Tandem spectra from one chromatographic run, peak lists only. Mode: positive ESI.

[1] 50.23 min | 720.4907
184.017 : 361
185.001 : 97
186.007 : 36
238.196 : 43
336.185 : 1000
385.292 : 469
661.497 : 64
702.509 : 221

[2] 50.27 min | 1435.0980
703.528 : 474
704.566 : 604
705.648 : 365
718.584 : 43
730.526 : 481
731.491 : 782
732.507 : 704
744.655 : 48
745.569 : 91
746.632 : 74
913.563 : 407
914.599 : 969
915.587 : 1000
1376.050 : 40

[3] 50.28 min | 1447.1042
703.581 : 592
717.660 : 38
744.532 : 902
758.531 : 95
927.606 : 1000
928.300 : 47

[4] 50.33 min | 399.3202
127.098 : 47
213.147 : 36
229.115 : 41
253.237 : 46
255.143 : 83
269.144 : 38
271.124 : 222
273.123 : 40
287.122 : 40
299.238 : 54
353.257 : 54
363.291 : 186
381.293 : 1000
382.433 : 41

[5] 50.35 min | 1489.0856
706.576 : 799
707.565 : 622
720.577 : 128
721.616 : 93
781.458 : 33
782.583 : 916
783.594 : 1000
784.486 : 40
796.601 : 114
797.629 : 167
889.601 : 47
965.619 : 48
966.591 : 50
1430.096 : 96

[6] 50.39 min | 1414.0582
706.568 : 539
707.555 : 1000
708.541 : 640
720.554 : 81
721.538 : 144
722.629 : 74
890.673 : 62
891.684 : 57
1354.971 : 46

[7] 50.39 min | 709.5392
124.999 : 31
184.072 : 1000
185.075 : 351
186.076 : 310
187.080 : 38

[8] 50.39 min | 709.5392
184.046 : 1000
185.052 : 496
186.027 : 384
187.022 : 61

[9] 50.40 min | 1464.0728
706.560 : 539
707.553 : 769
708.529 : 370
720.717 : 78
721.534 : 104
756.553 : 522
757.525 : 1000
758.548 : 606
770.704 : 75
771.564 : 117
772.534 : 113
890.639 : 64
940.695 : 70
1405.106 : 90

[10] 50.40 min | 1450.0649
705.933 : 35
706.576 : 881
720.541 : 137
744.569 : 1000
745.525 : 33
758.555 : 136
889.699 : 51
927.582 : 55
1391.072 : 47

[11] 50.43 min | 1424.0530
706.500 : 925
718.530 : 1000
719.354 : 33
720.546 : 164
732.534 : 124
889.620 : 71
901.639 : 51
1070.822 : 115
1364.969 : 65

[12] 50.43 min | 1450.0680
706.584 : 615
707.559 : 915
708.571 : 573
720.615 : 113
721.620 : 125
744.547 : 554
745.575 : 1000
746.557 : 701
758.550 : 76
759.550 : 134
760.601 : 114
928.656 : 63
929.656 : 68
1393.082 : 103

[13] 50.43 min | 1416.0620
124.999 : 41
184.072 : 1000
185.075 : 237
186.076 : 130

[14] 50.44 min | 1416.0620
706.585 : 290
707.538 : 689
708.529 : 1000
709.517 : 733
710.535 : 274
720.652 : 49
721.573 : 95
722.647 : 173
723.586 : 97
724.629 : 34
890.604 : 43
891.597 : 49
892.692 : 58
1357.016 : 75

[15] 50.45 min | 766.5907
184.041 : 248
496.348 : 43
583.597 : 34
597.519 : 420
623.553 : 58
624.572 : 122
625.539 : 1000
707.466 : 158
708.542 : 85
748.654 : 57

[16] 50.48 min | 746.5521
184.035 : 1000
185.028 : 287
186.012 : 103
339.289 : 35
359.256 : 53
386.200 : 75
388.229 : 209
728.585 : 59

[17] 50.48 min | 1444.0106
706.616 : 722
708.531 : 201
714.615 : 227
720.596 : 504
738.623 : 914
741.326 : 200
752.654 : 337
829.987 : 323
923.353 : 197
969.295 : 288
995.655 : 209
1078.642 : 347
1090.598 : 1000
1091.333 : 281

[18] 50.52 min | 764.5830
95.085 : 33
184.072 : 1000
337.271 : 194
623.498 : 224

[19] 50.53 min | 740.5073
184.104 : 1000
184.833 : 35
460.294 : 49
502.349 : 40
590.427 : 139
597.428 : 158
598.533 : 69
599.609 : 932
681.521 : 44
722.434 : 64

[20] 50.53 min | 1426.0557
706.528 : 711
707.596 : 1000
708.623 : 533
718.589 : 616
719.556 : 945
720.544 : 892
721.546 : 231
733.633 : 135
890.961 : 61
902.722 : 74
1071.948 : 220
1072.784 : 143
1073.415 : 75
1366.960 : 173

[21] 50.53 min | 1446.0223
706.566 : 643
720.561 : 141
740.637 : 1000
744.646 : 36
754.657 : 114
889.706 : 144
923.764 : 43
1093.076 : 60
1387.233 : 86

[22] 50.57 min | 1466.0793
706.526 : 542
707.666 : 245
708.616 : 581
709.557 : 334
710.570 : 330
722.684 : 184
757.700 : 248
758.677 : 1000
759.590 : 365
760.713 : 571
772.673 : 160
773.591 : 135
1114.928 : 132
1407.201 : 224

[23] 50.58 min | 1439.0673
706.562 : 531
707.563 : 802
708.596 : 506
709.661 : 158
720.642 : 181
721.582 : 84
730.497 : 190
731.534 : 512
732.546 : 1000
733.509 : 644
734.824 : 73
746.662 : 108
747.662 : 112
1085.728 : 241

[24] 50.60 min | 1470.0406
705.979 : 83
706.644 : 909
707.595 : 185
720.447 : 64
731.039 : 68
740.762 : 51
763.517 : 71
764.607 : 1000
778.552 : 354
864.437 : 48
889.710 : 50
1090.902 : 78
1116.244 : 74
1411.195 : 54

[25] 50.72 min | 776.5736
183.990 : 1000
591.530 : 815
635.484 : 611
636.197 : 40
717.562 : 33
733.444 : 50
758.559 : 436

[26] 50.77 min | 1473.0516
706.583 : 343
707.598 : 566
708.511 : 286
720.573 : 139
764.726 : 149
765.669 : 405
766.647 : 941
767.568 : 1000
779.632 : 123
780.635 : 107
953.794 : 68
1091.227 : 65
1120.251 : 260
1414.058 : 91

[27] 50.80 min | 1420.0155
706.588 : 786
707.464 : 49
711.151 : 48
714.537 : 1000
715.401 : 60
720.531 : 78
728.510 : 151
889.570 : 107
1360.980 : 77

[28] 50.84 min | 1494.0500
479.366 : 96
706.585 : 516
707.560 : 237
708.186 : 92
720.616 : 212
721.719 : 133
787.921 : 170
788.767 : 834
789.714 : 1000
803.729 : 219
1140.904 : 92
1142.484 : 102
1421.023 : 180
1435.027 : 87

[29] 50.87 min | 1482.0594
706.592 : 979
707.393 : 32
720.609 : 112
776.539 : 1000
790.580 : 108
959.642 : 62
1129.093 : 32
1423.102 : 50

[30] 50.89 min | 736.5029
184.018 : 1000
185.073 : 150
186.028 : 55
376.101 : 41
450.466 : 33
496.477 : 48
551.538 : 34
552.440 : 34
595.573 : 303
631.610 : 38
676.801 : 123
677.574 : 393
693.423 : 176
718.520 : 396

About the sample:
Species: Mus musculus
Strain: C57BL/6J
Method: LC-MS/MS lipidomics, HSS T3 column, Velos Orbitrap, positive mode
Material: lung
Data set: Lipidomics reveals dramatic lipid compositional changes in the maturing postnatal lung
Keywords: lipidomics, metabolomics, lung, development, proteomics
